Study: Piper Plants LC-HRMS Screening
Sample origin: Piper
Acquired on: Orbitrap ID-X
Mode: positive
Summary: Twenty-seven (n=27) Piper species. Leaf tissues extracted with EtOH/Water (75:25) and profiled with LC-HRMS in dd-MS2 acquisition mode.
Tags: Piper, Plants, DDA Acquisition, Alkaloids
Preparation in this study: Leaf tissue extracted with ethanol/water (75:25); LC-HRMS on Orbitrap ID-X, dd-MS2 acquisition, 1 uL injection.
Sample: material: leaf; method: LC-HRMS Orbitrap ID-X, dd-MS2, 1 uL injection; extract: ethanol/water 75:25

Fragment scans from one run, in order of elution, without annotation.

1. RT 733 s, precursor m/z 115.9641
58.0649: 100.0
59.0728: 62.6
95.0490: 4.8

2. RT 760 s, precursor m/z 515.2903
97.1012: 5.1
135.0440: 43.5
200.0710: 18.1
201.0543: 4.4
296.1653: 100.0
444.2178: 13.8

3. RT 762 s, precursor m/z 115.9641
58.0653: 100.0
59.0732: 62.6

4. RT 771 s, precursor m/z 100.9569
58.0287: 4.0
59.0602: 100.0
60.0442: 24.7

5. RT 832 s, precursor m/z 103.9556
58.0649: 51.5
60.0806: 55.2
60.9575: 13.8
62.9288: 100.0

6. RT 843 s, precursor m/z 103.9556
58.0654: 42.4
60.0810: 68.5
60.9578: 7.3
62.9293: 100.0

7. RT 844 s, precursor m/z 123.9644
64.9272: 18.2
80.0495: 11.4
83.0602: 100.0
83.0682: 14.0

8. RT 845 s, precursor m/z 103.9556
58.0650: 34.9
60.0806: 61.0
60.9577: 7.9
62.9289: 100.0

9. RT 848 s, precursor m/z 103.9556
58.0649: 35.1
60.0805: 50.0
62.9288: 100.0
83.9831: 4.8

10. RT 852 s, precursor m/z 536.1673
73.0465: 30.3
91.0571: 15.4
105.0696: 21.8
149.0448: 63.7
167.0554: 19.6
221.0848: 12.2
223.0647: 8.9
225.0429: 8.8
239.0939: 9.0
281.0520: 61.5
299.0625: 100.0
344.9772: 27.9
359.0291: 8.9
415.0365: 7.7

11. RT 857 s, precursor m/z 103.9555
58.0649: 37.8
60.0806: 53.0
62.9288: 100.0
63.0103: 6.2

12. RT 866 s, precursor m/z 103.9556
58.0650: 40.9
60.0806: 59.6
62.9289: 100.0
84.9198: 5.1

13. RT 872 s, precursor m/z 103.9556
58.0650: 41.4
60.0806: 56.9
62.9288: 100.0
91.8605: 4.6

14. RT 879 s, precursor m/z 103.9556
58.0650: 36.4
60.0806: 70.6
62.9288: 100.0

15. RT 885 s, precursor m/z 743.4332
85.0290: 4.4
93.0710: 8.1
95.0868: 11.5
109.1023: 4.8
121.1031: 5.6
243.0876: 6.1
247.1349: 12.3
335.2637: 7.8
465.2171: 77.8
519.3018: 100.0
581.3920: 7.2
600.5188: 6.0

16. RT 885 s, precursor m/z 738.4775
91.0553: 31.5
93.0710: 71.0
95.0867: 53.7
105.0712: 28.6
107.0869: 30.4
109.1026: 23.9
121.1029: 30.3
147.1189: 56.0
161.1348: 26.1
171.1194: 37.2
207.1411: 30.2
281.1796: 47.2
335.2632: 100.0
541.3972: 33.3

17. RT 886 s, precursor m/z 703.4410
81.0714: 13.6
87.0454: 11.9
89.0545: 16.0
89.0613: 100.0
90.0647: 14.7
91.0560: 7.0
93.0710: 9.1
95.0871: 14.2
105.0712: 9.3
107.0872: 8.6
109.1023: 6.7
121.1030: 7.7
133.0886: 39.5
134.0912: 6.8

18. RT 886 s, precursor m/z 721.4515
91.0554: 52.6
93.0710: 100.0
95.0867: 60.1
105.0712: 45.1
107.0869: 43.7
119.0871: 30.3
121.1029: 27.8
147.1189: 78.3
148.9994: 30.0
161.1349: 32.2
171.1195: 61.7
207.1411: 28.1
281.1801: 40.0
335.2633: 87.5

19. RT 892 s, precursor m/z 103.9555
58.0653: 35.7
60.0809: 75.7
62.9292: 100.0
96.0155: 4.3

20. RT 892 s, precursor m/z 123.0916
53.0384: 1.9
55.0541: 6.3
65.0384: 2.1
67.0414: 5.2
67.0540: 2.8
79.0539: 6.1
80.0492: 2.9
80.0573: 6.2
81.0696: 6.6
82.0648: 29.0
95.0489: 1.5
108.0683: 2.6
108.0759: 1.8
123.0914: 100.0

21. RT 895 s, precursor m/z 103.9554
58.0651: 40.2
59.0729: 6.1
60.0806: 67.8
62.9289: 100.0

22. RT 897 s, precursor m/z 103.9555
56.0494: 5.6
58.0649: 32.6
60.0806: 89.5
62.9288: 100.0

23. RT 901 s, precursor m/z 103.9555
56.0495: 7.2
58.0650: 32.3
60.0806: 80.0
62.9288: 100.0

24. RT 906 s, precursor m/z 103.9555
58.0649: 31.8
60.0806: 72.9
62.9288: 100.0

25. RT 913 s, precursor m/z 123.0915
53.0383: 1.8
55.0540: 6.5
65.0383: 2.1
67.0414: 5.1
67.0540: 3.8
79.0540: 5.9
80.0491: 3.0
80.0573: 5.3
81.0696: 6.9
82.0648: 29.8
108.0679: 3.3
108.0761: 2.2
123.0914: 100.0

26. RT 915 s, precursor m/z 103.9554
58.0649: 37.6
60.0806: 84.2
62.9288: 100.0

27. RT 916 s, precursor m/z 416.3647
150.0677: 25.3
151.0754: 100.0
152.0832: 10.7
164.0834: 4.7
191.1069: 25.0

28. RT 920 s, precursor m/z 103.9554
58.0653: 40.0
60.0810: 100.0
62.9292: 98.2

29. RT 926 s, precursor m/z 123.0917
53.0384: 1.4
55.0541: 5.8
65.0383: 1.9
67.0414: 5.3
67.0540: 2.8
79.0540: 4.6
80.0492: 2.5
80.0573: 5.1
81.0695: 4.5
82.0649: 30.8
108.0679: 3.3
108.0762: 1.8
123.0914: 100.0

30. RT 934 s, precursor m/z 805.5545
95.0853: 6.0
146.9816: 100.0
147.9852: 5.3
600.5081: 15.5
622.4898: 24.5

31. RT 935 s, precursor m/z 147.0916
64.9275: 100.0
105.9544: 12.8
123.9651: 6.5
147.0927: 11.1

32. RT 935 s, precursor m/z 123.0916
53.0388: 1.6
55.0545: 5.4
65.0388: 2.0
67.0419: 4.9
67.0545: 3.2
79.0545: 5.3
80.0498: 2.8
80.0579: 5.0
81.0702: 4.2
82.0654: 31.2
108.0688: 3.0
108.0768: 1.9
123.0923: 100.0

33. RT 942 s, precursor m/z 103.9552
58.0653: 34.6
59.0732: 6.4
60.0810: 100.0
62.9292: 73.0

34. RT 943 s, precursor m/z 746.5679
83.0865: 28.2
89.0607: 46.0
93.0710: 23.1
95.0867: 94.2
107.0869: 15.2
109.1025: 45.1
121.1028: 22.7
123.1186: 23.9
133.0877: 20.1
148.9995: 90.4
183.0447: 45.2
313.2791: 40.7
337.2786: 19.0
575.5126: 100.0

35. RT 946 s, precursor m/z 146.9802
64.9270: 100.0
105.9536: 8.6
123.9642: 11.7

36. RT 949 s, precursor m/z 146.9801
64.9270: 100.0
105.9536: 13.2
123.9642: 6.6

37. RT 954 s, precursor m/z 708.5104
383.1471: 4.8
439.2108: 26.4
495.2738: 100.0
551.3377: 40.0
607.4016: 6.8

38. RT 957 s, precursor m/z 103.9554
56.0494: 6.3
58.0650: 35.7
60.0806: 100.0
62.9288: 83.7

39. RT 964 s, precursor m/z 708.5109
383.1473: 5.1
439.2106: 22.9
495.2736: 100.0
551.3372: 37.9
607.4016: 6.6

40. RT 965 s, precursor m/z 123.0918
53.0385: 1.4
55.0541: 5.3
65.0384: 1.9
67.0414: 5.3
67.0540: 2.6
79.0540: 4.3
80.0492: 2.1
80.0574: 5.0
81.0696: 3.6
82.0649: 31.7
108.0679: 2.6
108.0761: 1.5
123.0915: 100.0

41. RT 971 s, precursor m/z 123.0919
55.0541: 5.4
65.0384: 1.7
67.0414: 5.5
67.0540: 2.1
79.0540: 4.3
80.0492: 2.8
80.0574: 5.1
81.0697: 3.2
82.0649: 32.1
108.0681: 2.3
108.0763: 1.8
123.0915: 100.0

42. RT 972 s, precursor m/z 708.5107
383.1406: 4.5
439.2031: 24.1
495.2650: 100.0
551.3271: 39.8
607.3895: 7.2

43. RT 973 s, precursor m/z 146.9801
64.9274: 100.0
105.9543: 8.7
123.9650: 10.5

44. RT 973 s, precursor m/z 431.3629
105.0340: 8.0
147.0927: 8.4
148.0766: 100.0
151.0763: 8.1
165.1036: 11.2
167.0713: 23.3
309.3295: 9.6
310.3126: 5.3

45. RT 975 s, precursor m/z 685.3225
508.2812: 17.1
509.2570: 38.8
510.2635: 15.5
522.2619: 31.0
523.2679: 19.5
524.2786: 57.7
525.2852: 69.2
535.2679: 16.7
551.2656: 100.0
552.2729: 51.4
569.2747: 19.6
595.2897: 13.8
611.2846: 19.6
612.2956: 21.0

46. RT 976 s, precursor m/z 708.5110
383.1494: 4.3
439.2140: 24.7
495.1894: 5.2
495.2777: 100.0
551.3414: 37.9
607.4063: 7.4

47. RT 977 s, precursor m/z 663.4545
383.1403: 12.6
439.2029: 50.2
495.2652: 100.0
551.3271: 13.2
663.4644: 5.6

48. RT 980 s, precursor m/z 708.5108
383.1472: 5.8
439.2109: 24.2
495.2737: 100.0
551.3373: 37.2
607.4006: 6.8

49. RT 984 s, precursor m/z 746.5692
83.0864: 22.2
89.0608: 41.8
95.0867: 100.0
96.0899: 16.1
97.1025: 18.5
109.1025: 35.5
123.1183: 25.5
133.0878: 21.2
148.9993: 34.0
183.0447: 56.1
313.2791: 23.5
314.2823: 17.4
337.2790: 16.7
576.5162: 90.8

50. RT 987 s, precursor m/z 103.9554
58.0649: 17.9
59.0727: 4.5
60.0805: 100.0
62.9287: 56.2

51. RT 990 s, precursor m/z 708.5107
89.0608: 4.3
383.1475: 4.7
439.2109: 26.7
495.2736: 100.0
551.3375: 40.1
607.4010: 7.0

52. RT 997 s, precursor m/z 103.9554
58.0649: 21.5
59.0730: 6.6
60.0805: 100.0
62.9288: 55.2

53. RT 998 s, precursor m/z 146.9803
64.9270: 100.0
105.9536: 13.2
123.9642: 6.2

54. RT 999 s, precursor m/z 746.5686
83.0866: 29.4
89.0608: 100.0
93.0710: 21.0
95.0867: 94.2
97.1025: 21.2
109.1026: 46.5
121.1029: 16.1
123.1188: 20.1
133.0879: 42.9
148.9997: 48.5
155.0128: 18.7
183.0447: 43.8
313.2790: 44.1
575.5130: 100.0

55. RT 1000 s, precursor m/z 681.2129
154.1153: 5.2
471.3931: 5.3
494.1504: 25.2
496.2673: 12.0
497.2738: 23.8
520.1355: 26.2
521.1364: 100.0
522.1469: 8.9
552.3336: 6.8
553.1668: 5.8
553.3319: 9.1
622.2002: 38.0
650.1916: 6.5

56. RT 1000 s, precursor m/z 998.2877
149.0447: 33.7
225.0432: 26.4
268.9792: 33.4
281.0524: 27.1
285.0102: 100.0
286.0110: 42.2
299.0623: 67.9
300.0632: 26.2
341.0179: 31.5
342.0184: 21.5
355.0703: 87.3
356.0709: 51.2
359.0288: 80.4
360.0289: 36.2

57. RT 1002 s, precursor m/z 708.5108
439.2108: 16.8
440.2139: 21.0
495.2736: 49.2
496.2773: 100.0
551.3377: 16.1
552.3411: 47.4
608.4051: 9.1

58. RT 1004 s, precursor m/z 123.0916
55.0540: 5.0
65.0384: 2.2
67.0414: 5.1
67.0539: 2.5
79.0539: 4.2
80.0492: 3.0
80.0573: 6.8
81.0696: 3.1
82.0648: 29.2
108.0678: 1.8
108.0761: 2.7
123.0914: 100.0

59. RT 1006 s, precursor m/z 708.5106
262.2573: 5.2
383.1478: 4.9
439.2109: 26.1
495.2738: 100.0
551.3375: 40.6
607.4005: 7.8

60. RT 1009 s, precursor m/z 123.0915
53.0388: 2.3
55.0544: 5.5
65.0388: 2.3
67.0418: 4.8
67.0544: 3.4
79.0545: 5.8
80.0495: 2.8
80.0578: 8.0
81.0702: 4.8
82.0654: 32.3
108.0685: 2.3
108.0769: 3.5
123.0922: 100.0

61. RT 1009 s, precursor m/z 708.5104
383.1473: 5.2
439.2108: 25.4
495.2737: 100.0
551.3375: 37.8
607.4011: 6.8

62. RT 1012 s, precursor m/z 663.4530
383.1401: 12.5
439.2027: 46.8
495.2649: 100.0
551.3271: 14.2

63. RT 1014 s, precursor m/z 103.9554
58.0649: 26.9
59.0729: 5.4
60.0805: 100.0
62.9288: 33.1

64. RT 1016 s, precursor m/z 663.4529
383.1409: 12.7
439.2034: 53.7
495.2657: 100.0
551.3278: 14.7

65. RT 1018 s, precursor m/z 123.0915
53.0383: 1.6
55.0540: 4.4
65.0384: 1.8
67.0414: 4.8
67.0539: 2.8
79.0540: 4.9
80.0491: 2.5
80.0573: 6.9
81.0696: 2.4
82.0648: 31.4
108.0679: 2.2
108.0761: 2.6
123.0914: 100.0

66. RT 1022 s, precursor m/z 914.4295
119.0853: 100.0
223.0525: 7.3
226.9874: 21.9
263.0833: 14.0
277.1599: 4.7
341.1301: 14.6
381.1635: 5.3
395.2380: 6.9
539.1746: 13.5
555.1697: 9.2
633.2153: 6.6
673.2488: 7.7
869.3724: 9.7

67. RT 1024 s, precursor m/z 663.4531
383.1407: 14.1
439.2027: 52.4
495.2649: 100.0
551.3267: 13.1

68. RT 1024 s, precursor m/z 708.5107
384.1512: 4.1
439.2112: 16.1
440.2141: 21.7
495.2741: 47.5
496.2776: 100.0
551.3375: 13.0
552.3412: 46.7
608.4044: 11.8

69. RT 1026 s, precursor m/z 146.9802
64.9270: 100.0
105.9536: 12.4
123.9642: 6.1

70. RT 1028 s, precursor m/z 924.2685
149.0448: 36.9
223.0638: 28.6
225.0430: 24.0
268.9781: 32.0
281.0513: 35.8
285.0097: 100.0
286.0102: 40.5
299.0616: 65.8
300.0620: 28.4
341.0174: 34.3
355.0688: 96.3
356.0695: 58.8
359.0275: 80.3
360.0278: 46.3

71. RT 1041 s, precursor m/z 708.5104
383.1476: 5.4
439.2112: 23.7
495.2740: 100.0
551.3381: 41.1
607.4010: 7.0

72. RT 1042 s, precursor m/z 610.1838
91.0572: 15.6
167.0554: 14.2
239.0950: 23.2
268.9784: 9.4
281.2953: 27.0
282.2792: 97.3
285.0097: 25.0
299.0615: 21.3
299.3059: 27.0
309.3262: 26.4
310.3102: 100.0
327.3366: 25.1
355.0691: 30.5
418.9944: 7.4

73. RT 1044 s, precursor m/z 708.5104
383.1477: 5.7
439.2111: 27.0
495.2739: 100.0
551.3378: 40.1
607.4013: 7.1

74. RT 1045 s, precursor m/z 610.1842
91.0570: 21.8
167.0550: 18.6
239.0946: 32.4
268.9785: 13.3
281.2950: 25.8
282.2791: 94.0
285.0097: 36.6
299.0616: 27.9
299.3056: 26.5
309.3262: 26.4
310.3102: 100.0
327.3365: 25.3
355.0691: 38.2
418.9939: 11.3

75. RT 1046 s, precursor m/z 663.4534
383.1408: 15.7
439.2028: 50.8
495.2650: 100.0
551.3268: 11.5

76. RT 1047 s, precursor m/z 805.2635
97.0280: 6.6
260.2125: 11.3
339.2857: 13.6
418.9537: 11.6
521.3078: 27.5
522.3116: 75.4
523.3177: 100.0
524.3283: 84.0
525.3305: 68.5

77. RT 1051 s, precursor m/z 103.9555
58.0649: 24.0
59.0727: 6.0
60.0806: 100.0
62.9289: 20.1

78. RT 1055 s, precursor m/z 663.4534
383.1410: 13.7
439.2031: 51.4
495.2655: 100.0
551.3278: 13.9

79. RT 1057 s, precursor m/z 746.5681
83.0865: 29.7
93.0709: 20.4
95.0867: 92.0
97.1025: 19.1
107.0869: 17.8
109.1026: 54.2
123.1185: 31.4
135.1188: 16.9
148.9995: 40.2
151.0776: 19.9
183.0446: 53.5
313.2791: 48.7
337.2797: 17.5
575.5127: 100.0

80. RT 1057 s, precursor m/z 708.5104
383.1478: 4.3
439.2109: 26.3
495.2737: 100.0
551.3376: 38.4
607.4007: 6.8

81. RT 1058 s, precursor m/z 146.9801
64.9271: 100.0
79.0540: 4.5
105.9536: 12.4
123.9643: 6.5

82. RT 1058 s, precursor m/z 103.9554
58.0650: 24.1
60.0806: 100.0
62.9288: 25.1

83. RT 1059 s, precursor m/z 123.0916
53.0384: 1.3
55.0541: 3.9
65.0384: 2.4
67.0414: 5.2
67.0540: 2.9
79.0540: 4.2
80.0492: 2.1
80.0573: 7.2
81.0697: 3.0
82.0649: 28.9
107.0685: 1.2
108.0682: 1.8
108.0762: 2.5
123.0914: 100.0

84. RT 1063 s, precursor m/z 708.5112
383.1474: 4.3
439.2106: 25.8
495.2735: 100.0
551.3372: 39.8
607.4006: 8.0

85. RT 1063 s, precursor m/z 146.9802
64.9270: 100.0
79.0540: 4.4
105.9536: 12.7
123.9642: 6.2

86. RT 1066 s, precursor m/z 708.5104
383.1474: 5.0
439.2109: 25.6
495.2738: 100.0
551.3376: 34.6
607.4006: 6.2

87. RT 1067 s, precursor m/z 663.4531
383.1405: 13.6
439.2032: 50.9
495.2652: 100.0
551.3273: 12.9

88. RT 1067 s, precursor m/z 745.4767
93.0711: 24.8
95.0867: 43.6
107.0868: 19.7
109.1025: 37.1
119.0867: 13.7
121.1026: 20.0
135.1187: 20.2
148.9995: 100.0
149.1347: 16.2
151.0775: 42.5
170.9810: 13.0
465.2423: 15.4
467.2607: 23.0
489.2440: 21.4

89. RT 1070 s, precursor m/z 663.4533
383.1407: 15.2
439.2033: 52.2
495.2658: 100.0
551.3283: 13.1

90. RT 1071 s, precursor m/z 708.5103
383.1470: 4.5
439.2108: 24.8
495.2736: 100.0
551.3374: 40.2
607.4008: 8.2

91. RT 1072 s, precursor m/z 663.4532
383.1400: 13.9
439.2023: 50.4
495.2648: 100.0
551.3271: 13.7
